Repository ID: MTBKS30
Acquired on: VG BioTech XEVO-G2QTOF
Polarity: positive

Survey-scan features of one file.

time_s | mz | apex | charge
183 | 338.094 | 3.4e2 | -
183 | 731.167 | 3.3e2 | -
183 | 558.603 | 5.3e2 | -
183 | 145.064 | 4.9e2 | -
184 | 728.170 | 6.0e2 | 1
184 | 763.106 | 5.6e2 | -
184 | 913.214 | 7.1e2 | -
184 | 354.100 | 4.3e2 | -
184 | 601.087 | 4.2e2 | -
184 | 762.094 | 3.7e2 | -
184 | 728.198 | 3.2e2 | -
184 | 1116.178 | 5.7e2 | -
184 | 914.194 | 3.7e2 | -
184 | 728.678 | 5.6e2 | -
184 | 763.140 | 5.4e2 | -
184 | 377.085 | 4.5e2 | 1
184 | 1116.224 | 8.0e2 | -
184 | 338.090 | 4.2e2 | -
184 | 551.620 | 3.8e2 | -
184 | 558.629 | 3.3e2 | -
184 | 499.122 | 6.8e2 | -
184 | 517.138 | 4.9e2 | -
184 | 1115.205 | 3.8e2 | -
184 | 913.705 | 7.2e2 | 2
184 | 560.598 | 5.8e2 | -
184 | 561.616 | 3.6e2 | 2
184 | 762.122 | 5.0e2 | -
184 | 145.066 | 3.9e2 | -
184 | 764.111 | 3.2e2 | -
184 | 516.126 | 3.9e2 | -
184 | 157.051 | 3.0e2 | -
185 | 338.096 | 4.4e2 | -
185 | 323.056 | 4.2e2 | -
185 | 912.692 | 3.6e2 | -
185 | 747.154 | 3.5e2 | -
185 | 543.639 | 3.7e2 | -
185 | 517.129 | 3.6e2 | -
185 | 735.155 | 5.6e2 | -
185 | 1061.288 | 4.1e2 | -
185 | 338.091 | 4.4e2 | -
